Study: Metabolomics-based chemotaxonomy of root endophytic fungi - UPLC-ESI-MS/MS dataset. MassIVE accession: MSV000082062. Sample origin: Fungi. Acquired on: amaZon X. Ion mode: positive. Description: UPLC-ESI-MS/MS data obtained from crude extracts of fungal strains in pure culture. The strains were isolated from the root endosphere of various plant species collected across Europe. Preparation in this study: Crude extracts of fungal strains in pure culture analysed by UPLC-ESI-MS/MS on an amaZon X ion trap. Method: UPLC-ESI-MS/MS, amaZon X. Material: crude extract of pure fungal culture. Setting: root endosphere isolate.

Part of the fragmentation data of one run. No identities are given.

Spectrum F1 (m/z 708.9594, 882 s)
intense [> 50 %]: 663.4296
moderate [10–50 %]: 607.3535, 608.3242, 664.3363
faint [≤ 10 %]: 551.1975, 552.2578, 609.3683, 665.3512

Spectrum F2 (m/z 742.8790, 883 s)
intense [> 50 %]: 663.3715
moderate [10–50 %]: 607.2711, 608.3640, 664.3562
faint [≤ 10 %]: 665.3250

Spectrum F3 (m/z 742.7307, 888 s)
intense [> 50 %]: 663.3744
moderate [10–50 %]: 607.3403, 664.3452
faint [≤ 10 %]: 551.3082, 608.2994

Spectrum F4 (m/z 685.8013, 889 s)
intense [> 50 %]: 683.4458
moderate [10–50 %]: 429.0842, 473.2432, 487.1176, 639.2346, 666.3285, 666.5722, 667.4842, 668.3489, 668.6543

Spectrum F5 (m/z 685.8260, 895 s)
intense [> 50 %]: 391.0551, 640.2513, 646.0228, 668.2383, 684.2563
moderate [10–50 %]: 367.1562, 429.1484, 498.1780, 616.2223, 617.3917

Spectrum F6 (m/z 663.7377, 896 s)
intense [> 50 %]: 551.2089, 607.3164
moderate [10–50 %]: 495.1320, 496.0863, 552.2405, 608.2919
faint [≤ 10 %]: 227.1107, 497.0594, 553.0241, 609.3420

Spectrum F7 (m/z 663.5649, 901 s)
intense [> 50 %]: 551.1923, 607.2910
moderate [10–50 %]: 495.0571, 552.1649, 608.3701
faint [≤ 10 %]: 495.2609, 496.0804, 553.1361, 581.3575, 606.8381

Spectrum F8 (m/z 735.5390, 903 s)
intense [> 50 %]: 653.2538, 654.2726, 655.3109, 733.3452, 733.5391
moderate [10–50 %]: 493.0732, 652.9357, 653.4379, 654.5186, 688.1939

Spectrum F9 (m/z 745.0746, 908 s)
intense [> 50 %]: 663.3808, 664.3231
moderate [10–50 %]: 607.2692, 665.3853
faint [≤ 10 %]: 608.3505, 611.3569, 666.3954, 667.3806, 740.7713, 743.4615

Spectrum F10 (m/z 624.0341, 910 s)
intense [> 50 %]: 280.2106, 367.1242, 395.2354, 462.9956, 555.2719, 566.0846, 567.4592, 581.3655
moderate [10–50 %]: 368.0531, 455.0530

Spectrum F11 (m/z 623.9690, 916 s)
intense [> 50 %]: 357.1478, 395.1742, 577.0847, 592.4280, 605.4420, 606.4600
moderate [10–50 %]: 339.2093, 519.1891, 553.1473, 607.6800

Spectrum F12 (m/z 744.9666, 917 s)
intense [> 50 %]: 663.3629
moderate [10–50 %]: 664.3628, 665.3564
faint [≤ 10 %]: 607.3175, 608.2211, 739.4750, 740.4293, 741.5866, 742.6287, 743.4169

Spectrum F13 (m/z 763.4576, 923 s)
intense [> 50 %]: 529.2872, 547.2457, 681.3562
moderate [10–50 %]: 413.1473, 530.2714, 531.2413, 548.2361, 682.3108
faint [≤ 10 %]: 414.1958, 683.3927

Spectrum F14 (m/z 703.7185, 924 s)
intense [> 50 %]: 389.0044, 418.9427
moderate [10–50 %]: 350.0036, 419.8520, 503.0349, 569.2198, 570.2979, 577.1909, 685.3353, 701.5012

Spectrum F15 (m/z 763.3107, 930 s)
intense [> 50 %]: 682.4012
moderate [10–50 %]: 414.3144, 529.1099, 530.2576, 548.0223, 548.2687, 681.3619, 682.0839, 683.0961, 683.4156

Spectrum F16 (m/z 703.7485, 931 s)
intense [> 50 %]: 388.8971, 422.1783, 569.1813, 577.3373, 658.4193, 659.4584, 672.3217
moderate [10–50 %]: 449.1292, 461.0846, 502.9385

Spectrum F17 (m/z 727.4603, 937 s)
intense [> 50 %]: 725.5377
moderate [10–50 %]: 209.9304, 443.0849, 479.0032, 499.1069, 527.2354, 641.1469, 645.3231, 681.2268, 682.2126

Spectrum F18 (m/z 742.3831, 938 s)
intense [> 50 %]: 663.3679
moderate [10–50 %]: 599.3971, 600.4565, 607.2949, 608.3109, 664.3521
faint [≤ 10 %]: 419.0220, 543.3215, 601.3706, 740.6644

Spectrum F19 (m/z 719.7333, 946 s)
intense [> 50 %]: 283.1190, 395.0217, 510.5530, 638.0859, 690.3507
moderate [10–50 %]: 327.0267, 384.0850, 578.4148, 620.4907, 661.2406

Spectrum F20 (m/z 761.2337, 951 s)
intense [> 50 %]: 681.3904
moderate [10–50 %]: 682.3569, 683.3691
faint [≤ 10 %]: 547.1643, 561.2053, 680.8593

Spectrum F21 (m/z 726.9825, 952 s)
intense [> 50 %]: 681.3373
moderate [10–50 %]: 682.3838, 683.4286
faint [≤ 10 %]: 411.1286, 413.1733, 545.3461, 547.3329, 561.2411, 664.3257, 680.6517

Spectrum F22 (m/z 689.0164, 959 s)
intense [> 50 %]: 225.1238, 350.0042, 519.2328, 545.2407, 571.2734, 607.1527, 607.3939, 608.1691, 644.3922, 671.4580

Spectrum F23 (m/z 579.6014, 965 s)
intense [> 50 %]: 226.8967, 324.0220, 326.9297, 497.0574
moderate [10–50 %]: 187.8340, 201.0219, 234.9591, 328.1774, 544.3657, 563.3969

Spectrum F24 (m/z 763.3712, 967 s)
intense [> 50 %]: 682.3781
moderate [10–50 %]: 479.1346, 681.2952, 681.9763, 761.4772
faint [≤ 10 %]: 412.8343, 621.4249, 622.5218, 676.3033, 683.3085

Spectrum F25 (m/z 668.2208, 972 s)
intense [> 50 %]: 586.3241, 587.3365
moderate [10–50 %]: 588.3143
faint [≤ 10 %]: 366.9283, 530.1710, 586.9147, 588.5590, 589.4462

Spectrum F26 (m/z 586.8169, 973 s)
intense [> 50 %]: 474.1694, 530.2646
moderate [10–50 %]: 475.1579, 531.2611
faint [≤ 10 %]: 476.1808, 532.2129

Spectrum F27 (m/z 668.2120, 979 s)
intense [> 50 %]: 587.3099
moderate [10–50 %]: 586.3311, 588.3743
faint [≤ 10 %]: 464.2405, 483.2720, 498.1470, 521.2733, 589.2221, 595.4592, 621.0907

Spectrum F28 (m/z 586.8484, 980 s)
intense [> 50 %]: 474.1715, 530.2412
moderate [10–50 %]: 475.1171, 531.2138
faint [≤ 10 %]: 446.1471, 476.1112, 503.1465, 532.1264, 540.3972, 568.3663

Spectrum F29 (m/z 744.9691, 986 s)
intense [> 50 %]: 664.3198
moderate [10–50 %]: 663.4230, 665.4260, 729.2773
faint [≤ 10 %]: 402.8967, 446.1469, 602.4905, 608.1991, 643.9039, 662.2949

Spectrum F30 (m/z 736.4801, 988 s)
intense [> 50 %]: 615.3479, 616.3589
moderate [10–50 %]: 734.4675
faint [≤ 10 %]: 323.1986, 365.1469, 377.1174, 394.0253, 617.3920, 673.3873, 709.4601

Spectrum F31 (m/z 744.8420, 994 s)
intense [> 50 %]: 663.4526, 664.3629
moderate [10–50 %]: 608.3582, 665.3291
faint [≤ 10 %]: 326.0890, 462.9605, 666.3993, 696.4596, 697.3655, 700.4597

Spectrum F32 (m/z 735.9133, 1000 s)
intense [> 50 %]: 615.3905
moderate [10–50 %]: 616.3409
faint [≤ 10 %]: 378.2039, 445.1172, 518.3669, 537.8668, 617.3981, 647.2342, 655.3953, 701.3657

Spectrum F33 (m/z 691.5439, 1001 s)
intense [> 50 %]: 571.2987
moderate [10–50 %]: 572.2993, 689.5288
faint [≤ 10 %]: 350.0543, 391.0567, 392.1830, 609.3474, 612.3117, 647.3949, 674.1161

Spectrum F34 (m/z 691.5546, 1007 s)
intense [> 50 %]: 571.3099
moderate [10–50 %]: 267.0534, 283.1160, 505.2083, 549.3397, 572.3475, 608.2745, 609.4365, 611.2410, 689.4420

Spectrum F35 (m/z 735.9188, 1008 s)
intense [> 50 %]: 615.3452
moderate [10–50 %]: 616.4626, 653.3155, 654.4069, 655.4311
faint [≤ 10 %]: 252.1157, 306.1780, 409.0224, 682.4288, 691.6091

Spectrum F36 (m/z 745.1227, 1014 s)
intense [> 50 %]: 663.3766, 664.2844
moderate [10–50 %]: 309.0928, 603.3121, 605.2719, 665.3050, 700.6260, 727.3077, 727.5013, 743.5425

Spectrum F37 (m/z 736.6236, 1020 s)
intense [> 50 %]: 615.3479, 616.5153, 654.3337, 655.2283
moderate [10–50 %]: 239.1535, 268.9619, 377.0832, 587.2032, 589.2670, 718.6282

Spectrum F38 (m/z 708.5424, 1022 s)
intense [> 50 %]: 663.3634
moderate [10–50 %]: 607.2778, 608.3563, 664.3433, 693.2532, 694.2789
faint [≤ 10 %]: 653.2534, 665.4733, 690.3740, 691.7764

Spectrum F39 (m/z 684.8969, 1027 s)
intense [> 50 %]: 666.6126, 667.6138
moderate [10–50 %]: 648.5048, 668.5746
faint [≤ 10 %]: 282.2207, 630.6036, 649.6155, 667.1604, 668.7083

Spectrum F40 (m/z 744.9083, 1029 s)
intense [> 50 %]: 603.4163
moderate [10–50 %]: 322.0842, 463.1047, 465.0132, 590.2735, 602.2123, 604.3735, 619.2404, 663.1357, 727.4525

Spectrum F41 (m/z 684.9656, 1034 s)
intense [> 50 %]: 666.6336
moderate [10–50 %]: 667.5862, 668.6331
faint [≤ 10 %]: 282.1371, 426.2390, 630.6180, 648.5771, 649.5994

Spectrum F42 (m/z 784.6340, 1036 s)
intense [> 50 %]: 722.6073
moderate [10–50 %]: 369.1156, 372.0844, 376.1151, 599.3082, 600.5846, 701.1158, 712.4907, 721.5219, 765.5753

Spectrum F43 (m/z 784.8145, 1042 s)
intense [> 50 %]: 503.0531, 512.5221, 522.2528, 599.3655
moderate [10–50 %]: 491.9593, 504.3655, 602.5226, 615.2729, 704.2411, 738.7410

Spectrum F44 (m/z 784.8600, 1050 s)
intense [> 50 %]: 512.1155, 599.3660, 751.4279, 757.6205
moderate [10–50 %]: 332.1465, 419.0215, 670.9968, 743.0538, 765.8974, 767.5220

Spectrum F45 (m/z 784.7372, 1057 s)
intense [> 50 %]: 599.4498, 700.8347
moderate [10–50 %]: 512.1785, 524.3029, 526.3043, 571.8965, 601.5839, 704.2407, 724.3345, 739.3638
